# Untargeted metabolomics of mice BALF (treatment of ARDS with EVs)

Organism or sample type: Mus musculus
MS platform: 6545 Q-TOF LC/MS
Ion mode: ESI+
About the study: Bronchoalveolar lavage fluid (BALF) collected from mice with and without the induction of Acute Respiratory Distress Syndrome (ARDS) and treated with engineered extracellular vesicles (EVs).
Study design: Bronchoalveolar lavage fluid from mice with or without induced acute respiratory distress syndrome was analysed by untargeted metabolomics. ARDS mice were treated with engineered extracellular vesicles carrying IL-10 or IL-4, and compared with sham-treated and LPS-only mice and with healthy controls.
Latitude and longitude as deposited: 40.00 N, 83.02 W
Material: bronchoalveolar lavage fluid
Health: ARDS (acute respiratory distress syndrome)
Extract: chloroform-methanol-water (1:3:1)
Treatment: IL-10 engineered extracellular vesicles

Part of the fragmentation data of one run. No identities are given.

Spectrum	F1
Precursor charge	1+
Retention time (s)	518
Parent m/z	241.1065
[84.9595, 55], [84.9977, 3], [99.0422, 28]
[125.0415, 34], [144.9557, 30], [153.0230, 27]
[158.9751, 5], [164.9872, 45], [176.9481, 29]
[191.0519, 14], [195.0829, 9], [199.8242, 9]
[222.9600, 23], [241.1045, 100]
END

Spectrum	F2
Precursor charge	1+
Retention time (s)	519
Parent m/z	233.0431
[55.0562, 10], [101.0623, 35], [109.0609, 49]
[112.9899, 100], [120.0818, 40], [136.9299, 90]
[138.0628, 21], [139.0606, 18], [139.0831, 3]
[140.0106, 54], [143.0737, 22], [148.9999, 49]
[164.0539, 3], [172.9572, 24], [175.9936, 49]
[178.9457, 9], [186.9094, 85], [188.9414, 10]
[194.0488, 38], [205.0887, 63], [205.1181, 6]
[219.1331, 34]
END

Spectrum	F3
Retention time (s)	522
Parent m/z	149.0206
[84.9604, 40], [116.9867, 100], [149.0223, 9]
END

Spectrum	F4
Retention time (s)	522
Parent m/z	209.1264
[162.9432, 1], [163.0939, 1], [166.0868, 2]
[176.9956, 2], [190.9453, 2], [191.0515, 1]
[191.0900, 10], [191.1077, 5], [193.0627, 9]
[209.1261, 100]
END

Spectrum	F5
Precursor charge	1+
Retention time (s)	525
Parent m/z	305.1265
[91.0557, 18], [100.9904, 26], [131.0346, 34]
[131.0569, 5], [145.0158, 36], [151.0721, 6]
[175.0034, 10], [183.9835, 15], [185.0083, 6]
[189.0455, 42], [190.0482, 22], [199.1161, 27]
[215.0610, 18], [229.9572, 24], [231.0645, 4]
[231.1121, 6], [233.0697, 88], [234.0702, 25]
[243.0695, 21], [250.8858, 11], [254.9338, 10]
[259.0863, 6], [273.0831, 7], [277.0968, 100]
[277.1865, 37], [278.1015, 25], [286.8440, 9]
[286.9213, 23], [287.1436, 11], [287.1640, 4]
[301.9940, 5], [303.1107, 39]
END

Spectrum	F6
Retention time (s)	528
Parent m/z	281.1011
[151.0790, 2], [191.0019, 1], [215.0300, 1]
[216.9100, 3], [220.9344, 2], [235.0974, 4]
[245.0058, 1], [248.9684, 4], [249.0402, 2]
[249.9112, 1], [255.9478, 2], [262.9804, 4]
[263.0011, 2], [265.0125, 2], [271.9072, 6]
[281.1010, 100]
END

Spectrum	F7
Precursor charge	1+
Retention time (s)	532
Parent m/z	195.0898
[56.9623, 3], [57.0336, 9], [69.0461, 5]
[81.0368, 3], [84.9604, 100], [86.9580, 6]
[109.9926, 15], [116.9335, 5], [118.9206, 10]
[119.0114, 4], [121.1045, 5], [122.9406, 13]
[130.9633, 8], [138.0660, 37], [144.9376, 9]
[145.0287, 5], [147.0229, 13], [148.9573, 4]
[149.0613, 18], [149.0977, 9], [152.0424, 7]
[165.0574, 4], [167.0734, 14], [170.0515, 6]
[176.9626, 7], [177.0302, 13], [177.0506, 6]
[177.1012, 13], [177.1447, 6], [195.0882, 66]
END

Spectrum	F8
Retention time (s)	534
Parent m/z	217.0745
[83.0836, 100], [83.1095, 6], [109.1001, 92]
[152.9826, 91], [166.9560, 63], [166.9998, 56]
[171.0186, 46], [174.0083, 76], [184.8984, 12]
[184.9416, 41], [184.9644, 22], [185.0112, 23]
[185.0257, 61], [185.0542, 20], [198.9873, 54]
[199.0224, 15], [202.9787, 26], [210.9675, 33]
END

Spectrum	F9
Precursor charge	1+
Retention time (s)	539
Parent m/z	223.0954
[69.0694, 39], [69.1003, 2], [89.1251, 6]
[104.9087, 14], [138.9952, 9], [139.9602, 11]
[151.0399, 18], [172.9354, 47], [172.9545, 23]
[177.0228, 3], [190.9436, 26], [205.0737, 17]
[219.0688, 11], [223.0925, 100]
END

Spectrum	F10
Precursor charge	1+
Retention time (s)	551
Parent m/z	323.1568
[60.0792, 9], [108.9735, 3], [122.0641, 4]
[125.0945, 3], [129.0920, 7], [130.0608, 5]
[138.0519, 9], [152.9524, 7], [163.0584, 4]
[175.0740, 11], [175.1083, 6], [193.0832, 3]
[200.1063, 11], [207.0510, 4], [208.0753, 10]
[209.0764, 6], [223.0546, 7], [223.9031, 6]
[224.9443, 10], [226.1049, 41], [235.0920, 5]
[235.1294, 20], [241.0127, 3], [241.2339, 2]
[244.8743, 3], [245.0445, 8], [251.0816, 13]
[258.9477, 4], [260.0912, 4], [260.9534, 5]
[263.1268, 4], [265.1072, 5], [273.8253, 5]
[273.9208, 3], [305.1818, 3], [323.1559, 100]
END

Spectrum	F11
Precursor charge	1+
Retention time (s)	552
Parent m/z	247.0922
[56.9633, 22], [58.0671, 44], [71.0491, 27]
[75.0098, 33], [84.9573, 55], [85.9617, 21]
[113.0295, 10], [121.0666, 7], [124.9875, 28]
[129.0238, 46], [129.0686, 10], [136.9318, 40]
[140.9174, 100], [151.0895, 25], [159.0816, 14]
[163.0691, 15], [170.9258, 20], [172.0531, 6]
[173.0518, 67], [178.9775, 10], [182.9729, 50]
[194.1164, 11], [196.8581, 41], [196.9863, 30]
[197.0533, 31], [198.9996, 18], [201.0017, 55]
[205.0896, 17], [211.0030, 54], [214.9184, 82]
[215.0763, 25], [219.1117, 30], [221.0903, 8]
[228.8937, 28], [228.9149, 29], [247.0937, 87]
END

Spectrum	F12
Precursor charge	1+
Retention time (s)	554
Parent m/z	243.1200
[55.0541, 10], [56.9651, 40], [80.9487, 6]
[84.9604, 19], [118.9780, 18], [124.0374, 12]
[129.0522, 14], [132.9963, 7], [155.1127, 7]
[162.9303, 10], [167.0393, 15], [167.0945, 3]
[172.9341, 10], [174.8776, 14], [178.8855, 21]
[178.9132, 3], [183.0346, 31], [188.1126, 9]
[189.1278, 6], [191.9388, 6], [192.9356, 21]
[192.9607, 3], [195.0072, 11], [197.0564, 4]
[199.8974, 16], [200.0419, 9], [206.9286, 26]
[207.1040, 7], [208.8615, 4], [211.0300, 48]
[211.0611, 9], [211.9478, 3], [217.0582, 5]
[224.9066, 11], [225.0612, 18], [243.1211, 100]
END
